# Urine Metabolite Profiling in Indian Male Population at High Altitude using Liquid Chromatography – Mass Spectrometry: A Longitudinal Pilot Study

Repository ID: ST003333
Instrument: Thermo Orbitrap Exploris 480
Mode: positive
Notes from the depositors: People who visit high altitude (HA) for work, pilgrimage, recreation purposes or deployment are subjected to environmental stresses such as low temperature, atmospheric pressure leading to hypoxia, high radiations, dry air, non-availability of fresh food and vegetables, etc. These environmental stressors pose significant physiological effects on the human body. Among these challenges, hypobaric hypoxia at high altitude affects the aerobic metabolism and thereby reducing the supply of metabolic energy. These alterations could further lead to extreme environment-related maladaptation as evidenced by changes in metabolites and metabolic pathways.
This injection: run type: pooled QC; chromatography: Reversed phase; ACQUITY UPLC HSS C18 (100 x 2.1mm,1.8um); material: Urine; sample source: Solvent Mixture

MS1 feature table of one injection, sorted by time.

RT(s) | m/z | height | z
711 | 111.020 | 3.3e6 | -
711 | 141.959 | 2.1e6 | -
716 | 160.965 | 5.1e6 | -
717 | 182.985 | 2.6e6 | -
720 | 201.991 | 6.9e6 | -
721 | 610.185 | 6.0e6 | 1
725 | 201.991 | 6.7e6 | -
725 | 111.020 | 4.1e6 | -
726 | 141.959 | 2.4e6 | -
727 | 184.986 | 6.7e6 | -
727 | 136.048 | 5.2e6 | -
731 | 111.020 | 4.5e6 | -
731 | 946.201 | 2.0e6 | 1
731 | 945.201 | 1.9e6 | -
731 | 924.271 | 1.9e6 | 1
731 | 929.227 | 2.4e6 | 1
734 | 708.512 | 8.3e6 | 1
734 | 764.575 | 6.0e6 | 1
734 | 680.481 | 4.5e6 | 1
734 | 701.410 | 3.8e6 | 1
734 | 763.518 | 3.5e6 | 1
734 | 663.454 | 2.9e6 | 1
734 | 736.544 | 2.3e6 | 1
734 | 723.487 | 2.0e6 | 1
738 | 154.991 | 2.8e6 | -
740 | 184.986 | 7.2e6 | -
740 | 124.087 | 6.7e6 | -
741 | 114.066 | 1.7e7 | -
741 | 141.959 | 3.3e6 | -
741 | 144.982 | 2.7e6 | -
742 | 201.991 | 7.0e6 | -
743 | 174.128 | 1.8e6 | -
745 | 111.020 | 4.8e6 | -
747 | 101.071 | 6.5e6 | -
748 | 182.985 | 3.4e6 | 1
749 | 114.066 | 1.5e7 | -
751 | 154.991 | 3.2e6 | 1
753 | 201.991 | 6.8e6 | -
756 | 141.959 | 3.0e6 | -
757 | 184.986 | 7.4e6 | -
